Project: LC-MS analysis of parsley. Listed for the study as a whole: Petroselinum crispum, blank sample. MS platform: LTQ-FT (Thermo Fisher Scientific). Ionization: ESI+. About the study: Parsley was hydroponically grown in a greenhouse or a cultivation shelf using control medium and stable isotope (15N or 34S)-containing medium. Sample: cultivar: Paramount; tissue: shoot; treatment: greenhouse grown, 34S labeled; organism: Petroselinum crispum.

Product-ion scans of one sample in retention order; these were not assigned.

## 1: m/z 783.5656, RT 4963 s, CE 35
604.3201	14
622.3591	100
766.4730	2

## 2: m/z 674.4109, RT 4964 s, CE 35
233.0639	21
245.0663	17
264.9934	8
267.1253	9
307.1776	14
312.2003	21
335.1973	7
373.1425	7
477.4188	100
486.2932	7
489.4311	7
494.7275	13
495.3907	25
501.4529	10
510.3278	14
511.5658	8
513.0777	9
521.6265	11
523.1872	10
566.7844	7
588.1701	18
611.4436	9
620.3868	10
639.2405	15
644.2619	6
645.5654	19
656.3937	26
657.0735	15

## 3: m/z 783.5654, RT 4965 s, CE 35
254.8194	7
363.7321	7
365.1946	7
403.3354	13
409.4743	7
459.2523	7
479.4927	14
503.3069	100
505.5588	7
519.2252	9
521.5322	62
567.2307	10
569.6699	14
575.4387	16
579.6277	9
599.1703	15
603.4246	7
642.4216	8
650.8938	8
671.5347	33
675.5255	14
709.5827	9
716.8659	16
723.3051	14
729.8108	13
747.8109	8
765.1885	31
766.2256	20

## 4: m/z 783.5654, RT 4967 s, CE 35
291.2784	9
307.1245	54
393.0882	10
396.1330	11
413.1034	13
459.3251	18
467.3702	27
470.8547	9
474.9472	31
502.9985	54
503.6115	15
518.9942	18
521.3343	100
531.2344	35
535.3070	11
561.0816	10
595.6943	12
596.9845	18
611.4010	11
638.2299	19
648.8893	33
651.1547	14
661.6984	15
683.3956	10
685.3449	30
700.5724	14
747.3542	19
765.4317	75

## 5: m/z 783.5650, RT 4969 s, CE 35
289.1384	11
291.3459	17
307.1221	14
309.3109	12
314.9138	12
319.0060	26
361.3922	12
393.3428	17
407.3832	11
415.1416	34
423.3267	22
471.0351	14
503.3298	100
519.0938	22
521.3578	42
529.5689	11
534.3278	24
535.4538	10
549.2429	12
554.2540	11
570.8120	19
579.2703	13
599.7839	11
685.2059	16
695.4135	25
722.7833	13
729.2978	35
765.1699	63

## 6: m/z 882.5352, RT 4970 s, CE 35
283.2134	24
311.3283	14
313.2659	25
431.1629	28
510.5365	24
516.6048	14
614.4842	25
648.3655	11
667.7985	26
718.4130	11
753.5626	31
797.3898	100
839.6490	41
846.4442	44
864.5873	29

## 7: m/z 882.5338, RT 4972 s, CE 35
455.3549	71
496.5486	32
510.2787	46
544.7167	19
564.3839	68
569.3410	50
575.2899	59
632.2429	55
638.2871	37
639.4348	63
667.7091	68
700.4542	87
710.7220	50
822.6841	23
836.3178	45
837.7344	72
864.9977	100

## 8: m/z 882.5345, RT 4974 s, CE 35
381.0062	52
427.1714	79
436.6803	36
441.7603	76
454.1935	85
479.4332	100
510.0419	52
511.6066	20
597.3750	39
604.2541	25
628.3835	33
643.6319	71
712.5131	31
720.3571	66
737.1575	68
755.4956	44
797.5565	65
798.9456	63
864.1318	76

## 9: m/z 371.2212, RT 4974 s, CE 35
133.0133	5
152.8817	4
162.1050	11
172.9741	6
175.0975	7
227.0918	7
240.9747	5
247.2151	4
272.7014	7
273.3328	5
283.3558	15
288.1475	11
290.0815	10
296.1414	6
297.3421	4
310.8660	12
313.0315	5
314.1982	7
325.1117	4
330.1110	7
335.3132	13
339.1238	6
343.0822	15
352.7789	100
353.4292	34
354.1653	6
355.0764	21
362.0208	7

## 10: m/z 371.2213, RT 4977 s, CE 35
118.1201	6
157.1086	4
164.9909	8
169.1040	11
191.1275	14
192.0952	5
214.1241	6
215.1579	8
225.2598	10
230.8708	6
241.1019	4
244.9400	4
253.1863	12
254.3123	6
272.2039	8
273.0995	21
283.9814	6
311.0750	5
325.2976	6
327.3069	5
329.3135	11
335.2390	9
339.2224	10
352.2262	70
353.2441	100
355.4362	21
356.2677	6
363.7801	14

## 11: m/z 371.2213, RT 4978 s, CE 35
133.1255	10
149.1080	14
211.2559	10
227.1257	17
229.0903	5
235.1541	12
241.2252	7
247.1488	19
265.8124	4
271.1501	17
285.9583	6
289.0626	6
294.9614	7
297.9393	13
310.3404	19
324.2733	6
327.0795	10
335.0546	14
339.2420	7
342.6732	19
343.4248	5
352.3043	25
353.3658	100
355.1349	77

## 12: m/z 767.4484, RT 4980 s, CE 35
285.1446	60
377.2242	43
393.9609	57
395.4133	79
401.2050	33
405.2125	47
481.5621	37
483.7443	37
488.9684	40
495.4058	35
517.5151	66
519.1445	47
534.8004	59
535.5396	36
553.4286	52
585.1948	30
597.3932	64
611.3108	99
623.2176	38
631.9122	30
682.1052	35
687.5521	48
705.0093	52
720.6527	44
721.5520	31
737.5327	61
748.9195	100
749.8933	38

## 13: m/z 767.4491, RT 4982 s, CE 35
301.2417	19
321.2825	30
345.2091	28
394.9809	100
405.1727	14
409.4151	14
417.1639	64
433.1805	13
451.6891	18
475.2591	16
495.2873	34
521.5596	19
523.5200	24
577.5346	24
591.1442	19
595.9410	32
633.1022	26
649.3039	40
651.0546	18
660.3937	29
681.4415	14
687.2121	21
721.8333	28
723.0090	21
730.6977	42
731.4769	53
748.9872	90
749.7934	17

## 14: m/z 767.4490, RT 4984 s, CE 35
293.3116	13
362.3483	10
377.3668	11
393.3139	13
395.2732	15
413.1015	23
421.2010	9
425.1210	8
447.1763	11
448.7211	9
451.4677	11
465.0215	7
467.3557	8
472.9609	9
541.2672	9
558.6345	9
593.5681	7
609.5173	14
635.4559	10
637.8408	17
645.3206	13
677.1626	9
702.5351	9
706.2734	46
731.2803	23
747.9473	17
749.2365	100
750.2958	8

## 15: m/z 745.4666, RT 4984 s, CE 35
308.3033	15
324.8774	12
333.0967	9
345.2237	16
351.0193	11
370.8585	24
383.0676	12
409.1778	15
431.3132	9
435.2268	14
437.2746	11
439.8173	15
473.7162	15
513.2218	19
548.6750	13
573.5965	41
581.4333	13
584.5294	13
597.5361	14
601.3378	33
606.1025	19
610.4354	16
624.0973	15
685.7590	35
687.2463	14
713.4297	9
726.7690	29
727.5005	100

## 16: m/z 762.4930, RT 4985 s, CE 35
225.0086	14
283.3043	21
322.3299	15
389.3694	29
415.5055	21
445.3460	36
454.2306	100
498.5416	14
537.5217	30
547.3796	12
550.1308	48
550.7834	25
554.3571	12
578.6396	14
582.6784	12
589.6450	11
590.6216	25
600.5261	11
606.6155	69
609.6885	12
616.1879	14
632.6008	23
652.3752	15
686.9157	14
718.4420	25
730.7059	23
743.8766	55
744.5458	25

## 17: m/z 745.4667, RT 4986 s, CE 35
252.9211	13
289.2416	16
373.3351	26
381.3675	11
399.2753	17
409.3350	15
413.2385	15
426.8424	40
447.3228	12
466.2952	8
467.3981	8
487.0513	15
529.1872	8
537.4200	11
541.2856	8
545.2932	14
557.0018	12
559.2249	22
573.3881	21
583.8410	10
603.5981	11
615.2637	31
655.4476	16
663.2925	13
691.4781	17
713.3732	9
715.2221	8
727.4279	100

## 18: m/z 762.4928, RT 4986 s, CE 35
339.8823	25
392.9868	95
419.4047	33
430.8071	40
449.1506	51
453.3464	89
473.2217	29
486.4092	100
519.5853	42
533.3218	27
537.1940	27
539.3500	25
547.2136	49
558.2350	21
592.7364	42
603.5461	44
627.4888	19
681.6053	38
682.3959	44
704.2482	96
712.2579	59
717.3686	40
719.1376	54
722.4122	46
726.7471	19
727.7997	53
731.5804	75
744.4341	31

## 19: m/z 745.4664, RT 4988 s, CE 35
243.0450	35
342.0340	24
351.2435	34
369.3327	23
381.2554	31
382.3196	35
395.4215	31
416.9310	55
435.4366	37
449.3640	74
462.5598	40
507.4153	46
511.5002	28
527.5086	26
529.9046	25
551.2726	27
558.5003	45
614.5862	24
615.2488	43
629.4897	40
642.7036	28
709.0267	30
712.0660	68
712.8478	49
713.5294	33
727.0745	100
727.7088	24
736.4492	30

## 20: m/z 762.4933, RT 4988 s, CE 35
231.2349	27
274.6929	14
283.1055	35
333.0125	17
381.3771	20
387.4299	37
389.1818	28
412.3530	25
414.0826	26
447.2894	47
454.4323	21
499.9198	21
506.7936	24
545.4913	17
565.4653	38
574.3862	32
580.5302	25
599.5944	14
600.5630	33
630.0702	17
694.1449	24
704.5028	81
705.7336	19
708.3281	17
725.0578	38
726.0089	39
744.2179	100
748.1323	43

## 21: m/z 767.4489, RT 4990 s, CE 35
289.1567	5
295.3137	13
298.1100	11
314.3171	29
331.0178	11
345.3951	31
394.4465	7
438.3047	25
468.2054	18
570.5739	9
597.1201	12
606.3506	42
610.3399	13
630.6634	13
636.3214	13
638.4724	17
652.0854	9
673.4581	9
689.7448	23
694.6380	27
707.3592	100
712.6292	13
723.6823	6
733.3497	9
750.0944	16
750.7033	21

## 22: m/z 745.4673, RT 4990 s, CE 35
246.8893	30
299.3118	15
319.2269	26
339.1680	16
374.1964	12
399.0997	17
429.0599	21
438.2444	54
453.3083	25
498.2407	35
513.2100	17
522.4700	28
531.2615	45
584.1509	67
603.0977	15
606.6229	12
611.2841	15
612.4794	33
614.4429	15
662.2144	28
664.2537	32
700.0873	20
710.6160	34
728.3506	100

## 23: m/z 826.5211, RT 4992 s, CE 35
381.1859	19
410.2817	16
428.9229	18
442.5104	23
575.2202	26
602.6570	12
612.0939	16
636.6869	24
646.3536	24
652.6653	22
664.6684	60
679.2953	23
702.5673	32
709.8052	15
780.4205	36
795.7137	53
808.3334	100
809.0868	14

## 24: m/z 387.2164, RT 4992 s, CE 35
134.9283	5
149.1488	3
209.0601	2
255.0447	6
280.1729	4
326.3682	93
327.3797	5
329.0693	4
340.3398	100
351.3291	4
358.8705	5
367.1142	3
368.3786	23
369.3862	7
371.0619	12
372.2450	6
373.0939	2
377.8007	6

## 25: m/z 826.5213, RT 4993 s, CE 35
340.8980	97
394.1709	63
412.9957	51
449.8045	21
511.2512	15
560.0349	26
572.2573	74
606.4509	27
644.1844	25
652.4658	25
664.3976	51
712.6260	19
752.0967	27
790.5567	23
808.3246	100

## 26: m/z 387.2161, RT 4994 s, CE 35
170.0360	3
203.0140	4
231.2639	3
240.9853	4
269.1550	3
297.2514	3
315.3267	2
326.3951	77
340.3578	100
341.2191	14
358.7165	5
370.3704	7
371.9507	5
385.2804	4

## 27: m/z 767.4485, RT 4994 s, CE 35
339.3139	21
372.9697	24
377.2292	23
436.5182	13
451.5272	12
452.3165	13
531.0579	12
543.7855	26
562.4801	18
563.1244	24
588.6023	13
595.9789	33
618.5589	22
638.4855	15
682.6796	13
688.9604	21
689.8562	25
690.4992	12
705.4945	48
706.2866	57
707.2470	100
707.9207	17
712.0460	18
720.6645	22
732.4028	20
735.6608	17
749.8292	33
750.6346	18

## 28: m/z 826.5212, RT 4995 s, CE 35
274.1346	14
324.2197	18
396.8406	30
481.4515	18
520.6003	20
554.3111	100
606.2998	36
624.2462	24
665.3759	45
694.1762	32
695.1624	42
738.2637	41
739.3786	27
779.8622	24
790.2744	65
796.4985	55
808.7531	48

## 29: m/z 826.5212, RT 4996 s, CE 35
291.0822	65
311.0869	16
331.7815	10
337.3326	5
383.8505	6
420.4078	4
421.9812	11
437.4708	20
455.1890	100
495.4033	14
509.5161	10
541.1794	19
543.7037	12
593.3610	12
655.5269	16
665.4028	10
706.4824	13
765.3990	9
767.2777	5
808.8747	8
809.5660	32

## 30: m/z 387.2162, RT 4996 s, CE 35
135.0580	7
187.2186	3
249.0988	2
259.3070	2
261.2226	3
296.7681	10
312.0313	5
314.3511	55
326.3424	100
327.2505	7
330.2474	2
340.4129	98
344.0195	3
357.3877	3
358.3737	4
368.4431	27
369.3345	5

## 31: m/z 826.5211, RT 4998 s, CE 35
262.8775	13
265.0692	24
291.2922	39
305.3222	21
311.1164	21
371.3267	16
372.8568	14
396.1029	16
439.2640	14
441.2214	21
455.3303	100
467.1289	14
472.6588	29
477.1791	14
583.1544	17
591.5588	12
593.4260	22
594.5490	34
609.3219	24
610.1714	9
641.3388	14
645.6125	12
656.2718	10
665.7268	24
681.4568	15
747.0335	16
769.8943	19
809.4065	35

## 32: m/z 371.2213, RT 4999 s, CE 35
121.1282	8
132.9074	13
134.9176	8
151.0267	8
165.1142	29
177.1246	7
189.0758	10
203.0702	8
221.1910	11
228.1885	8
229.1939	9
231.1068	10
240.8842	8
242.2335	12
268.0304	13
269.0679	10
273.0482	8
284.8210	10
287.7302	7
297.1826	24
328.0864	10
335.1490	21
339.3114	6
342.6899	23
343.3813	23
353.3846	100
355.0311	32
357.1615	8

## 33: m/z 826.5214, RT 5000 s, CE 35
273.3382	53
291.2329	48
399.2664	33
434.8336	22
455.2117	100
478.2245	52
481.4011	37
505.1289	37
507.3914	30
519.7750	49
523.4802	26
535.3499	21
537.0191	30
551.2723	48
559.4847	24
579.3930	46
608.8792	21
632.5587	26
644.6017	29
672.1505	24
677.2037	41
690.0889	33
695.0284	15
706.1174	29
708.3698	40
721.3765	19
725.5854	54
795.3207	30

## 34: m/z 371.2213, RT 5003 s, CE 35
130.8813	5
149.1609	10
151.0979	11
165.1007	25
172.2155	4
177.0959	4
191.1313	5
197.1960	6
203.1206	7
205.0132	4
215.1836	5
227.9516	4
229.2805	4
231.0414	12
269.3007	12
273.2653	9
279.3148	5
287.2335	8
289.3376	13
296.8301	6
311.1482	4
320.2238	6
324.9919	11
335.2110	9
339.3755	10
343.1847	5
353.2668	100
355.1062	13

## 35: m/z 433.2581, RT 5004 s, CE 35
146.9709	11
154.9580	2
165.1309	2
169.1015	3
215.1759	17
233.2484	25
251.1556	100
269.0388	44
271.1530	33
283.2178	4
295.2115	4
321.0651	4
335.1992	2
349.2390	5
397.3702	4
402.3757	7
403.2523	8
415.0490	30
415.7859	3

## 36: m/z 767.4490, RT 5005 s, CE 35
393.7199	6
426.2346	9
450.5008	6
467.4022	29
468.7370	5
478.4453	5
488.2388	6
507.3582	8
521.3682	5
532.4627	18
549.4026	9
553.5039	8
556.3961	5
571.9620	9
601.4592	6
616.6387	5
633.4365	6
649.5707	5
653.5823	6
679.1832	8
687.3566	26
688.5549	8
704.7452	20
705.4972	100
706.3459	30
740.2753	8
748.2047	16
749.1070	11

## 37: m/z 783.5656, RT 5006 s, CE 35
255.2798	35
279.2949	20
309.3392	18
335.1906	19
393.3130	39
395.0494	37
409.2830	83
437.3124	24
457.4712	19
503.3471	88
520.3654	34
521.3671	100
527.3413	26
531.5224	19
545.7033	37
583.2444	61
595.0366	31
597.5361	27
599.3931	49
604.7152	40
613.5329	24
649.4886	17
651.1045	64
693.8047	36
722.5363	43
723.4660	17
728.5726	19
765.4731	84

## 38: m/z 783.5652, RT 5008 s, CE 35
316.9982	22
337.3885	27
355.2341	19
367.3120	24
369.3012	16
379.9554	24
392.9937	19
402.7480	27
411.1746	33
427.4429	33
483.4255	31
502.2927	54
503.2420	100
521.2364	94
542.0277	16
549.3500	32
565.8937	19
593.5971	15
596.8071	18
633.1958	22
638.1696	36
649.0978	39
691.4919	23
694.0287	33
725.2734	30
739.6190	23
742.4670	18
765.5648	97

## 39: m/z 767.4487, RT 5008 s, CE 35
313.1679	19
327.1406	8
365.4040	7
366.9079	9
379.4496	7
467.2985	24
468.3286	9
483.5358	7
519.1208	19
531.4487	7
570.1783	8
573.4835	12
595.4955	11
616.3901	13
621.4339	7
635.2894	14
653.0638	8
655.3810	12
679.4789	7
688.1739	7
705.1935	100
706.2008	38
712.6208	11
723.3559	10
732.8621	8
738.3890	12
747.7194	12
749.1196	70

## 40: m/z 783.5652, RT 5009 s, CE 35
271.0997	14
311.1267	12
319.0461	12
353.0626	12
368.0778	11
393.9338	13
424.8409	11
435.1373	11
455.5588	20
489.3133	17
491.3939	21
503.5189	36
519.2153	21
539.2924	18
549.3756	21
583.4434	13
599.4552	37
603.4554	13
621.1299	19
633.3557	12
649.1658	18
651.3907	12
662.0226	22
677.2452	17
737.5329	12
753.0751	26
765.4519	100
778.1105	13

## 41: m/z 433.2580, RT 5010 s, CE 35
134.9045	3
147.0837	10
151.1032	4
164.9968	5
195.2324	3
215.1305	23
233.1867	32
251.1758	100
269.0904	44
271.0358	33
313.1273	4
329.0913	2
374.9486	4
387.2788	4
402.4424	5
403.2695	6
414.3018	7
415.2860	36
417.3455	2
418.2482	3

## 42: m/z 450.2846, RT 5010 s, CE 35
264.2344	39
336.1983	44
358.8546	16
360.8380	100
363.2990	22
365.2177	50
385.3462	12
387.8084	13
422.4417	31
432.7825	11

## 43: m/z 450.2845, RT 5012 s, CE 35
187.1021	21
204.0580	21
237.0190	21
281.3140	21
287.3076	25
298.3360	100
310.2117	89
353.1905	21
360.9840	37
376.3342	46
392.2329	25
431.3681	86
432.4114	89

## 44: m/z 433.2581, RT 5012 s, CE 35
135.1051	3
137.1069	3
147.0747	6
149.1411	2
155.1224	4
165.0575	5
168.8626	2
195.0209	2
215.0859	22
233.2150	42
251.2350	100
268.9224	44
271.1266	38
283.2527	5
323.0743	2
345.2141	4
349.2197	2
375.2198	6
402.9344	4
405.3075	3
415.1147	39
416.1960	3

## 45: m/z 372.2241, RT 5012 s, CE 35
107.8501	4
153.9544	5
164.1818	7
185.2335	5
189.1728	6
191.1115	10
200.1409	9
203.2279	18
206.1508	7
267.0639	6
271.1648	5
271.9616	6
273.2554	11
283.0972	12
289.1934	4
298.1595	5
300.3388	7
306.2162	5
310.3692	5
311.8729	11
313.2240	7
328.1039	4
329.0518	7
336.2162	6
344.3040	13
347.0092	4
354.2247	100
356.1107	7

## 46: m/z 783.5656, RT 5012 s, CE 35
435.3572	3
479.8401	3
501.4036	2
502.2725	2
503.5390	4
504.3713	8
521.4984	2
536.6592	3
586.8911	6
587.5339	3
604.3214	15
605.1298	2
622.4195	100
632.1776	2
664.6341	3
748.4770	4
766.3376	10

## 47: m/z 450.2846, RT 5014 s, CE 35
169.0761	15
245.2989	17
307.1424	20
309.2811	10
352.3347	100
355.1467	18
370.3441	33
391.1999	17
392.6679	26
406.2712	10
423.0970	18
432.6983	83

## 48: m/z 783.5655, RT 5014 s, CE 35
252.7563	4
411.9392	2
417.3095	5
425.2800	3
429.4111	2
442.2638	5
462.1765	3
513.5485	2
530.2060	3
551.5925	2
569.3536	4
587.4429	7
597.6160	3
603.1790	3
604.4761	14
605.5782	3
622.3289	100
633.7007	2
645.4547	2
652.5176	4
658.4970	6
663.4609	4
740.4737	3
755.9410	4

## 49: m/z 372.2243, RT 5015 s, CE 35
133.1653	4
151.0880	6
163.9669	6
165.1585	4
167.2035	4
191.9741	5
203.1827	15
205.0090	9
229.1032	14
245.2830	5
254.3018	4
256.2170	13
258.2561	4
271.1458	8
283.3281	12
285.2845	4
289.0313	6
295.2014	8
297.9039	9
300.0670	10
311.7077	14
326.2238	11
336.2711	9
339.9608	4
353.2480	21
354.2836	100
356.3197	11
362.8249	3

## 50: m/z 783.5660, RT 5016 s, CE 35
252.2727	2
271.1328	3
322.2163	2
327.3297	5
358.1420	2
372.3764	2
472.1179	3
501.3764	3
503.5877	3
521.1100	4
534.2583	2
543.3453	3
569.3680	4
587.3271	12
598.1866	5
604.1477	12
604.8114	4
622.2951	100
633.3288	3
663.5986	2
711.0554	3
723.4012	2
731.0495	2
765.2083	2
766.3105	11

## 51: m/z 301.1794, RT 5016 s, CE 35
121.0429	3
122.8995	3
129.1235	4
135.0369	3
143.0200	3
146.9795	2
172.9028	3
175.1137	6
179.0308	2
187.1963	3
191.1435	3
201.1738	3
205.0547	3
221.0421	3
224.8389	8
227.2184	3
241.2708	100
242.8821	8
245.2197	26
255.1972	8
259.0241	22
265.2012	14
269.1478	32
273.1254	13
281.8223	5
283.2133	62
286.0311	60
286.9844	15
